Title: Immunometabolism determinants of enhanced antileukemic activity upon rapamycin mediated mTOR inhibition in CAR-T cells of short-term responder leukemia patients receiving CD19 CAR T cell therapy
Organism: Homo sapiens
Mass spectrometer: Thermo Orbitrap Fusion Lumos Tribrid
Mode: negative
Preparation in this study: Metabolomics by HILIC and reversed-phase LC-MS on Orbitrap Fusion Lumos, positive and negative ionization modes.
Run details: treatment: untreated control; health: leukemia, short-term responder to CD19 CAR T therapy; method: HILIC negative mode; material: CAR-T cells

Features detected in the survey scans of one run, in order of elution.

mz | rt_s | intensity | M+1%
121.9441 | 3 | 4.7e5 | -
389.2909 | 3 | 4.4e5 | -
132.8679 | 3 | 3.7e5 | -
118.9695 | 3 | 3.6e5 | -
305.0819 | 3 | 3.1e5 | -
213.0557 | 3 | 2.6e5 | -
154.9283 | 3 | 2.5e5 | -
134.8653 | 3 | 2.4e5 | -
265.9469 | 3 | 2.4e5 | -
127.0013 | 3 | 2.3e5 | -
155.8657 | 3 | 1.9e5 | -
170.8332 | 3 | 1.7e5 | -
393.2777 | 3 | 1.7e5 | -
124.0074 | 3 | 1.2e5 | -
194.9887 | 3 | 1.1e5 | -
136.8629 | 3 | 9.2e4 | -
322.0689 | 3 | 9.1e4 | -
165.0750 | 3 | 8.2e4 | -
204.9246 | 3 | 6.3e4 | -
112.0405 | 3 | 4.7e4 | -
223.0201 | 4 | 4.5e5 | -
156.9909 | 4 | 4.0e5 | -
269.2486 | 4 | 4.0e5 | 20
151.0708 | 4 | 3.3e5 | -
115.0765 | 4 | 3.2e5 | -
113.9942 | 4 | 2.3e5 | -
291.9887 | 4 | 2.0e5 | -
157.1234 | 4 | 1.9e5 | -
241.2173 | 4 | 1.9e5 | -
117.0193 | 4 | 1.5e5 | -
199.1704 | 4 | 1.2e5 | -
137.0244 | 4 | 1.2e5 | -
128.0353 | 4 | 9.1e4 | -
146.0248 | 4 | 8.6e4 | -
85.0295 | 4 | 8.3e4 | -
289.0868 | 4 | 8.2e4 | -
124.1219 | 4 | 8.0e4 | -
215.0513 | 4 | 7.8e4 | -
157.9707 | 4 | 7.8e4 | -
197.9632 | 4 | 7.8e4 | -
208.9346 | 4 | 7.7e4 | -
260.9757 | 4 | 7.4e4 | -
213.1860 | 4 | 7.3e4 | -
146.0459 | 4 | 7.2e4 | -
112.9810 | 4 | 6.8e4 | -
327.9869 | 4 | 6.5e4 | -
299.9578 | 4 | 6.5e4 | -
169.0119 | 4 | 6.3e4 | -
77.0546 | 4 | 6.0e4 | -
185.1547 | 4 | 5.5e4 | -
309.2050 | 4 | 5.3e4 | -
278.9873 | 4 | 5.0e4 | -
312.2991 | 4 | 4.9e4 | -
125.8999 | 4 | 4.9e4 | -
159.9863 | 4 | 4.9e4 | -
170.0072 | 4 | 4.8e4 | -
143.9914 | 4 | 5.9e5 | -
115.0037 | 4 | 4.5e5 | 13
72.9931 | 4 | 4.0e5 | -
191.0198 | 4 | 3.5e5 | -
257.9473 | 4 | 2.9e5 | -
178.9727 | 4 | 2.9e5 | -
379.2521 | 4 | 2.6e5 | -
194.9059 | 4 | 2.3e5 | -
201.0255 | 4 | 2.3e5 | -
351.2208 | 4 | 2.0e5 | -
174.9469 | 4 | 1.9e5 | -
369.9974 | 4 | 1.7e5 | 23
375.1791 | 4 | 1.6e5 | -
143.1077 | 4 | 1.5e5 | -
243.9167 | 4 | 1.4e5 | -
123.9021 | 4 | 1.4e5 | -
129.0921 | 4 | 1.2e5 | -
240.9696 | 4 | 1.2e5 | -
299.0061 | 4 | 1.2e5 | -
171.1390 | 4 | 9.4e4 | -
314.9281 | 4 | 9.1e4 | -
419.2392 | 4 | 8.4e4 | -
447.2704 | 4 | 8.3e4 | -
218.0064 | 4 | 8.2e4 | -
157.0118 | 4 | 8.0e4 | -
231.9786 | 4 | 6.8e4 | -
339.3269 | 4 | 6.0e4 | -
346.0560 | 4 | 6.0e4 | -
164.0213 | 4 | 5.9e4 | -
253.2173 | 4 | 5.6e4 | -
231.9437 | 4 | 5.1e4 | -
202.9063 | 4 | 5.1e4 | -
243.9680 | 4 | 5.0e4 | -
127.0765 | 4 | 4.7e4 | -
234.9759 | 5 | 4.8e5 | -
201.9061 | 5 | 4.2e5 | -
372.9720 | 5 | 1.8e5 | -
88.0040 | 5 | 1.5e5 | -
256.8464 | 5 | 7.9e4 | -
242.9664 | 5 | 7.6e4 | -
378.1536 | 5 | 7.0e4 | -
346.2601 | 5 | 5.7e4 | -
71.0138 | 5 | 5.0e4 | -
260.9967 | 5 | 4.6e4 | -
